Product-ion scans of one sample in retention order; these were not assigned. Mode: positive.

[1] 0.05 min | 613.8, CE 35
265.1,26
351.2,26
370.1,65
425.1,51
486.9,59
525.9,52
533.8,29
534.9,59
552.2,28
552.9,53
553.8,24
557.4,15
565.0,33
572.6,100
581.3,39
596.4,76

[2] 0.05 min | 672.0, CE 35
220.3,18
300.9,46
390.2,23
555.8,58
560.5,43
574.0,68
591.4,54
593.6,24
608.4,14
622.4,28
632.1,17
635.3,46
635.9,42
649.6,65
653.9,14
663.0,100

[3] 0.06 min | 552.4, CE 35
328.2,12
374.7,35
378.1,23
385.3,13
472.9,67
486.0,17
489.6,16
508.8,62
512.2,17
516.4,58
523.1,16
529.9,90
532.0,49
534.0,36
534.6,71
538.0,34
543.8,100

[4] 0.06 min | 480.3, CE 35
242.8,16
264.0,24
295.0,31
386.2,81
390.1,38
400.0,39
401.0,59
409.9,22
418.4,14
421.3,41
425.5,30
434.1,29
437.0,10
439.7,17
443.2,34
444.2,44
445.0,27
450.3,19
452.1,100
459.6,24
462.2,79
463.0,56
471.4,98

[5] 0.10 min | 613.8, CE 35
265.3,20
307.6,21
349.2,16
491.6,37
512.0,17
529.4,19
533.7,11
534.4,21
555.0,17
570.1,13
597.4,100
599.9,90
604.7,34

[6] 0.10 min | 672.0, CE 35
416.3,36
524.5,27
532.2,100
536.1,37
567.8,37
574.1,36
589.3,58
592.6,44
612.3,55
623.3,88
629.9,21
636.2,18
643.3,20
653.3,24
657.5,25
671.7,26

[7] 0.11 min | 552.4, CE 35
271.5,34
367.3,48
454.0,99
467.0,71
508.0,40
508.9,100
518.0,83
519.3,82
533.6,23
549.2,29

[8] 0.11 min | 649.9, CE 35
323.3,17
325.1,14
383.7,22
421.2,44
447.0,11
456.9,41
501.1,35
515.0,13
541.8,21
569.8,10
585.2,31
590.8,89
601.3,100
631.0,26
631.7,15
641.1,42
649.6,21

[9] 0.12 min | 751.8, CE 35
361.5,37
422.8,21
601.7,84
653.3,65
657.1,96
703.5,100
708.9,53

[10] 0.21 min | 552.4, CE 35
277.2,22
345.1,18
379.0,22
473.2,26
493.6,100
517.0,63
521.0,24
534.4,26

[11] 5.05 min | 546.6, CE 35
294.3,7
296.4,100
297.4,14
335.1,1
349.4,1
375.4,1
397.2,2
461.0,1
482.6,1
485.4,1
501.0,2
505.0,3
511.1,1
529.1,23
546.6,10

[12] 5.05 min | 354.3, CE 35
111.1,1
115.8,2
128.9,2
196.0,3
206.9,2
214.3,2
245.1,5
273.8,2
275.0,3
278.0,2
279.0,2
290.0,2
291.0,15
295.2,5
309.4,5
311.0,1
313.2,100
317.8,3
319.0,3
320.0,3
325.4,2
326.4,2
331.0,38
332.7,1
333.8,1
336.2,11
337.5,4
339.5,1
345.1,1
345.8,3
354.5,1

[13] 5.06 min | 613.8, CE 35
221.0,3
229.5,1
265.0,1
281.2,2
298.0,2
305.3,7
306.4,5
307.4,7
308.4,2
309.4,3
349.3,2
371.1,1
388.3,1
412.1,1
419.4,2
491.4,1
494.9,1
525.9,1
533.5,2
546.7,1
556.1,2
567.5,1
569.1,3
572.1,3
573.1,2
585.1,1
586.5,2
590.5,4
591.3,2
592.9,2
595.3,4
596.3,3
597.6,2
601.4,3
604.4,2
613.4,100

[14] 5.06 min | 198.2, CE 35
66.9,19
68.9,60
70.9,16
71.9,25
78.8,27
80.9,63
82.3,12
83.0,100
86.0,20
92.9,42
94.8,47
96.9,92
99.8,37
107.0,68
110.4,16
111.0,34
113.9,40
117.8,10
121.0,71
123.2,10
124.9,23
128.0,40
135.0,9
138.0,8
142.0,13
152.0,10
154.0,12
156.2,20
157.0,32
163.0,28
169.9,17
175.1,16
177.3,12
180.1,48
181.1,22
188.9,8

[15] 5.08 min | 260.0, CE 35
139.8,1
144.0,1
145.0,2
146.1,1
147.2,2
163.3,1
175.0,3
176.0,1
177.0,4
182.2,2
184.9,2
189.1,3
189.9,2
200.2,2
203.2,2
213.2,1
215.1,4
217.0,2
218.7,100
228.1,1
229.0,1
230.0,2
231.4,3
232.1,5
236.1,3
237.0,3
239.4,3
241.1,3
242.0,13
243.2,4
245.2,6
247.8,1
251.1,2
260.0,2

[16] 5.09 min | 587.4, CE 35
175.3,24
210.3,18
222.9,7
242.1,18
247.3,7
265.2,13
279.4,74
304.2,11
305.4,94
306.3,56
307.4,44
327.4,10
337.2,12
348.7,7
371.2,38
383.2,27
397.2,9
401.3,6
411.2,20
429.3,26
453.6,9
501.7,11
503.5,14
510.3,7
514.5,34
515.8,5
525.5,14
527.6,6
540.8,23
541.4,5
545.3,12
559.2,10
567.0,20
569.2,100
571.1,21
574.9,6

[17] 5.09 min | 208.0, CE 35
86.9,1
89.0,3
96.9,1
114.1,1
118.8,1
120.9,2
132.9,1
134.2,2
137.8,1
145.0,4
146.1,2
147.2,3
151.0,8
152.0,8
154.0,2
161.9,1
163.9,3
166.9,100
178.1,2
180.0,4
181.9,2
184.9,11
188.0,2
189.9,14
190.8,3
193.0,5

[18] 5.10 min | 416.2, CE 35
133.0,2
144.8,2
159.1,3
177.0,5
199.3,3
200.9,2
202.0,11
202.8,2
216.0,48
217.0,100
221.0,2
227.0,2
247.3,6
259.1,2
273.1,3
274.3,2
295.2,2
318.2,2
325.4,4
326.9,2
331.4,2
356.1,3
357.1,4
369.5,4
371.2,5
374.7,6
375.3,3
379.4,4
380.3,2
384.3,86
393.8,2
395.6,3
397.4,26
398.3,13
402.1,3
407.2,2

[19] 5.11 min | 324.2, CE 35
212.1,4
265.2,1
268.1,100
306.2,2

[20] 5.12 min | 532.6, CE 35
192.0,1
196.3,2
246.2,2
280.2,10
282.3,100
283.4,5
285.5,1
294.3,7
296.6,1
323.1,3
334.0,1
350.7,3
353.2,1
366.2,2
402.6,1
403.5,1
424.3,1
435.5,2
472.9,1
474.4,1
477.4,3
497.2,1
504.2,5
507.8,1
514.3,3
514.9,7
515.5,9
520.7,2
530.4,2
532.7,4

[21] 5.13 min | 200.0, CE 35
97.9,1
143.0,1
153.9,1
158.8,100
172.0,2
181.4,2
182.1,4

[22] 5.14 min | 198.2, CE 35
66.9,12
68.9,38
70.9,18
71.9,19
78.8,21
80.9,30
82.8,86
83.8,5
84.9,5
85.9,21
92.9,33
95.0,62
95.7,6
96.9,100
97.8,4
100.0,30
105.6,4
106.9,42
108.7,13
109.9,6
110.8,37
113.9,29
120.9,39
123.3,6
123.9,6
124.9,12
128.1,23
133.1,4
135.0,17
138.1,8
142.0,9
156.0,7
156.9,38
163.1,8
180.0,30
181.2,13

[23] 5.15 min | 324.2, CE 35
212.0,3
247.3,1
268.1,100
306.2,2

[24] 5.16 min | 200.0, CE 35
83.1,1
95.0,1
107.9,2
110.9,2
111.9,1
122.0,2
158.9,100
176.9,2
181.8,8

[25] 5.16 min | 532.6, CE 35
192.4,1
212.5,3
234.9,2
244.6,1
248.8,1
265.0,2
277.2,2
279.3,3
280.3,8
282.2,100
283.2,15
294.6,2
295.4,2
296.4,2
319.7,1
333.4,2
335.0,1
344.7,3
378.5,8
422.4,1
434.9,3
435.6,5
474.5,4
483.3,3
490.6,2
491.7,6
515.1,6
532.8,13

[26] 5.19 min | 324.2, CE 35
212.1,3
247.3,1
268.1,100

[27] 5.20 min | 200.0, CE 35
80.9,1
83.8,1
158.8,100
176.4,1
182.0,5

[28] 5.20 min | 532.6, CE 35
180.2,1
195.1,1
225.3,3
279.1,1
280.4,1
282.3,100
283.3,13
294.4,2
309.6,4
324.4,4
335.5,2
378.7,4
393.3,2
403.3,2
420.1,1
420.8,1
458.5,1
474.1,2
485.9,2
487.1,2
492.0,2
514.5,8
515.3,2
516.8,2
532.7,8

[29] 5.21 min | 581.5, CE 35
202.9,16
207.7,8
219.1,20
227.2,13
254.0,21
257.2,18
263.2,8
265.2,8
267.2,23
299.2,19
309.1,15
313.3,13
323.3,12
342.7,7
402.9,13
469.4,20
504.3,13
524.7,16
535.1,9
550.4,34
562.7,10
563.6,92
564.3,100
569.6,36
581.7,8

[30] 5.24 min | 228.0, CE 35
184.1,1
185.2,2
186.8,100
193.1,2
200.1,1
208.9,1
209.9,5
211.0,2

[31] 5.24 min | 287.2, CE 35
95.0,9
95.9,5
109.1,10
134.9,6
136.9,8
142.9,5
145.0,6
151.2,5
157.1,6
160.9,5
163.0,19
174.0,5
177.0,12
179.4,6
189.1,9
199.1,18
201.0,5
203.2,12
214.2,6
217.1,18
222.9,12
224.9,10
227.1,19
229.1,17
231.3,6
240.2,5
241.2,10
242.9,12
245.9,39
246.9,9
258.0,7
259.3,31
264.0,6
269.2,100
270.1,7
273.1,8

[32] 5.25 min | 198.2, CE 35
66.9,16
68.8,49
70.8,17
71.9,13
78.9,16
80.9,39
82.9,95
83.9,8
84.8,11
86.0,9
92.9,37
94.9,41
95.9,8
96.9,100
99.9,26
105.0,7
105.9,7
107.0,58
109.0,7
111.0,26
114.0,26
121.0,53
123.0,6
124.3,6
125.0,15
128.0,29
134.9,9
138.2,7
139.0,9
156.0,12
156.8,17
163.0,21
170.1,6
180.1,28
181.1,7
197.9,6

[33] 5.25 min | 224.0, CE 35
85.6,2
105.0,1
152.0,1
153.1,3
163.9,2
166.8,1
168.0,4
178.0,1
180.9,1
182.9,100
196.1,2
200.7,5
202.8,1
203.9,1
205.9,8
207.0,5
208.0,23
224.0,2

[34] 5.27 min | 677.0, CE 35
327.1,76
368.5,39
379.2,32
408.5,71
451.5,31
605.7,100
610.7,90
641.9,46
658.9,49

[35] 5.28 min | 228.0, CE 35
130.1,1
171.2,1
186.8,100
193.1,1
196.8,1
199.4,2
209.3,1
210.0,3
211.1,2

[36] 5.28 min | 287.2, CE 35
110.8,7
123.0,12
124.9,7
136.9,8
142.6,6
144.9,6
149.0,14
155.1,10
162.4,7
173.1,5
175.1,10
177.1,5
184.5,6
187.2,6
189.1,9
198.5,11
199.1,15
201.3,6
203.0,7
205.1,5
213.3,19
214.3,15
217.3,8
222.9,13
225.0,31
226.8,13
229.3,7
230.7,18
244.1,8
245.0,20
245.9,28
248.9,4
259.2,18
269.2,100
270.0,8
279.2,6

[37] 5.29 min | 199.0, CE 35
66.7,17
68.9,39
70.9,12
71.9,31
78.9,9
80.9,41
82.1,15
83.0,61
84.0,16
84.9,12
85.9,27
91.0,8
92.9,41
94.9,49
96.9,85
98.0,14
100.0,22
107.0,43
107.9,8
110.9,100
114.0,21
120.9,38
125.0,19
128.1,17
134.8,8
139.1,9
142.1,8
152.9,7
154.0,7
157.1,23
157.9,88
163.0,25
171.0,29
178.8,9
180.3,37
181.1,31

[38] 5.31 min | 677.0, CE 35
294.7,57
309.5,83
369.2,20
420.4,22
481.2,37
502.9,12
549.8,66
565.2,29
599.9,42
630.7,18
639.5,14
657.0,71
658.7,100
667.5,53

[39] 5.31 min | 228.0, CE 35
110.8,1
175.1,2
182.1,1
183.2,1
186.8,100
191.1,1
192.0,1
199.9,1
209.0,1
210.1,6
211.1,2

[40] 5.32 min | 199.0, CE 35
66.9,13
68.9,19
69.7,9
70.9,8
71.9,16
78.9,10
80.9,36
82.3,13
82.9,66
83.8,6
85.8,9
93.0,18
94.9,46
95.8,10
96.9,52
98.1,20
99.2,6
99.9,18
106.9,28
110.1,10
110.9,81
114.0,29
120.9,30
125.0,22
128.1,23
135.0,7
138.9,13
143.2,9
156.2,8
157.2,8
157.9,100
163.1,12
170.4,7
171.1,7
180.2,7
180.9,36

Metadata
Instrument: LTQ-FT (Thermo Fisher Scientific)
This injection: blank injection
Dataset: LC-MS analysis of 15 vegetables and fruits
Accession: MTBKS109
